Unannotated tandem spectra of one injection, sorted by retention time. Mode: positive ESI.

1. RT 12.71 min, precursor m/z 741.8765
Mz 226.9859 Int 100
Mz 266.0025 Int 66
Mz 294.9972 Int 31
Mz 336.9734 Int 50
Mz 362.9891 Int 30
Mz 402.0005 Int 29
Mz 403.0122 Int 25
Mz 404.9741 Int 43
Mz 430.9857 Int 28
Mz 472.9774 Int 28

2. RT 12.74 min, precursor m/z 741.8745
Mz 174.9458 Int 18
Mz 200.9625 Int 22
Mz 226.9615 Int 100
Mz 242.9359 Int 18
Mz 265.9736 Int 76
Mz 336.9474 Int 42
Mz 401.9501 Int 22
Mz 404.9310 Int 21
Mz 430.9249 Int 30
Mz 447.9255 Int 25

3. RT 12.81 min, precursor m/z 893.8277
Mz 226.9501 Int 100
Mz 362.9106 Int 16
Mz 430.9008 Int 20
Mz 498.8883 Int 17
Mz 542.9622 Int 15
Mz 624.8197 Int 16
Mz 694.8317 Int 17
Mz 702.8783 Int 14
Mz 829.7870 Int 14
Mz 838.8063 Int 28

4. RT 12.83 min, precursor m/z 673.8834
Mz 129.9896 Int 17
Mz 137.1328 Int 17
Mz 158.9636 Int 27
Mz 200.9498 Int 55
Mz 226.9526 Int 54
Mz 242.9261 Int 28
Mz 265.9615 Int 100
Mz 268.9731 Int 18
Mz 430.9020 Int 17
Mz 443.9298 Int 14

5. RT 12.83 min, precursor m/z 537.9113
Mz 129.9867 Int 56
Mz 158.9621 Int 22
Mz 198.9551 Int 19
Mz 200.9521 Int 100
Mz 226.9504 Int 25
Mz 242.9304 Int 16
Mz 243.9426 Int 19
Mz 265.9632 Int 25
Mz 362.9226 Int 16
Mz 496.3193 Int 16

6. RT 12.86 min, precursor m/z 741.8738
Mz 200.9520 Int 48
Mz 226.9482 Int 100
Mz 265.9579 Int 47
Mz 336.9222 Int 61
Mz 362.9226 Int 23
Mz 395.1985 Int 17
Mz 401.9416 Int 22
Mz 472.8998 Int 16
Mz 566.8909 Int 17
Mz 583.8754 Int 21

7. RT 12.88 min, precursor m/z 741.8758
Mz 174.9445 Int 20
Mz 200.9532 Int 52
Mz 226.9515 Int 100
Mz 265.9620 Int 64
Mz 294.9402 Int 22
Mz 336.9296 Int 34
Mz 362.9264 Int 26
Mz 401.9353 Int 28
Mz 404.9118 Int 30
Mz 472.9310 Int 29

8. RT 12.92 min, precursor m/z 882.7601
Mz 200.9502 Int 33
Mz 226.9534 Int 79
Mz 336.9891 Int 32
Mz 362.9313 Int 54
Mz 404.9147 Int 38
Mz 430.9150 Int 44
Mz 472.9088 Int 74
Mz 540.8926 Int 49
Mz 566.9115 Int 33
Mz 882.7729 Int 100

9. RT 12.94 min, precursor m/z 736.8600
Mz 158.9645 Int 17
Mz 226.9510 Int 100
Mz 362.9256 Int 48
Mz 430.9184 Int 39
Mz 431.9157 Int 11
Mz 498.9053 Int 15
Mz 566.8921 Int 26
Mz 634.8803 Int 17
Mz 696.8926 Int 11
Mz 702.8610 Int 32

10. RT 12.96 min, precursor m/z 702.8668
Mz 158.9688 Int 15
Mz 226.9594 Int 100
Mz 227.9659 Int 5
Mz 294.9475 Int 11
Mz 362.9385 Int 32
Mz 430.9249 Int 17

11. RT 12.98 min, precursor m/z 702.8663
Mz 158.9775 Int 11
Mz 226.9713 Int 100
Mz 294.9641 Int 12
Mz 362.9587 Int 33
Mz 430.9527 Int 13
Mz 498.9444 Int 5

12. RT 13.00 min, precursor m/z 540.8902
Mz 158.9775 Int 20
Mz 160.9828 Int 9
Mz 189.0653 Int 10
Mz 197.9938 Int 10
Mz 200.9697 Int 100
Mz 201.9714 Int 11
Mz 226.9678 Int 41
Mz 265.9806 Int 18
Mz 277.2056 Int 10
Mz 539.3293 Int 11

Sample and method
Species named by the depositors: Scleractinia
Acquired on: maXis
Preparation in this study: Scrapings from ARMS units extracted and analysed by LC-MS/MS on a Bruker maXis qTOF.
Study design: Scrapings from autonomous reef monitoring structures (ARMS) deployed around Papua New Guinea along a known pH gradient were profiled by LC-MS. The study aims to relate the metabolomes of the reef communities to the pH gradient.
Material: ARMS unit scrapings
Setting: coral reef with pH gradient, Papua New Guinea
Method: maXis qTOF LC-MS
Data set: Papua New Guinea pH gradient ARMS
